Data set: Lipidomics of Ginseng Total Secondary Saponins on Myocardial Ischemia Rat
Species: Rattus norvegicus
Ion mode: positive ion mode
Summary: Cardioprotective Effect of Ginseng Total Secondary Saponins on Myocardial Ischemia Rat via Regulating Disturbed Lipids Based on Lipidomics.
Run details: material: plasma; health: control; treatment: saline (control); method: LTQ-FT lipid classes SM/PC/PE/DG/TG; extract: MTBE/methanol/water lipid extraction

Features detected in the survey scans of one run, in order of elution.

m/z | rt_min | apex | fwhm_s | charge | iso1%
814.578 | 2.99 | 2.1e3 | 15 | - | -
588.410 | 3.17 | 2.1e3 | 7 | - | -
696.539 | 3.29 | 1.8e3 | 4 | - | -
702.498 | 3.80 | 2.8e3 | 11 | - | -
814.578 | 4.46 | 5.0e3 | 12 | 1 | 48
680.516 | 4.81 | 1.9e3 | 5 | - | -
815.582 | 5.23 | 3.3e3 | 16 | - | -
588.410 | 5.34 | 1.2e3 | 15 | - | -
680.515 | 5.70 | 3.0e3 | 24 | - | -
792.596 | 5.70 | 2.5e3 | 10 | - | -
927.664 | 5.77 | 1.5e3 | 12 | - | -
703.503 | 5.92 | 1.4e3 | 8 | - | -
450.321 | 5.97 | 1.8e3 | 7 | - | -
415.212 | 6.01 | 6.1e3 | 5 | - | -
792.597 | 6.01 | 1.8e3 | 17 | - | -
616.177 | 6.12 | 5.4e3 | 12 | 1 | 31
676.234 | 6.12 | 5.2e3 | 11 | 1 | 44
684.214 | 6.14 | 1.6e3 | 11 | - | -
518.324 | 7.01 | 2.6e3 | 5 | - | -
588.410 | 7.27 | 2.8e3 | 33 | - | -
928.667 | 7.28 | 1.8e3 | 15 | - | -
494.336 | 7.34 | 1.0e3 | 8 | - | -
927.662 | 7.35 | 4.5e3 | 13 | - | -
494.301 | 7.35 | 1.1e3 | 13 | - | -
566.428 | 7.37 | 2.1e3 | 21 | - | -
809.621 | 7.41 | 4.3e3 | 6 | - | -
520.324 | 7.41 | 3.3e3 | 10 | - | -
696.538 | 7.41 | 2.5e3 | 14 | - | -
816.584 | 7.42 | 2.3e3 | 18 | - | -
546.345 | 7.44 | 4.3e3 | 5 | - | -
504.306 | 7.51 | 4.5e3 | 7 | - | -
544.353 | 7.51 | 2.4e3 | 8 | - | -
520.316 | 7.62 | 5.8e3 | 6 | - | -
544.367 | 7.62 | 3.5e3 | 6 | - | -
544.311 | 7.62 | 3.3e3 | 9 | - | -
544.305 | 7.68 | 5.0e3 | 9 | - | -
496.380 | 7.86 | 3.5e3 | 8 | - | -
499.347 | 7.87 | 3.3e3 | 7 | - | -
522.383 | 8.33 | 4.4e3 | 9 | - | -
522.311 | 8.33 | 4.2e3 | 14 | - | -
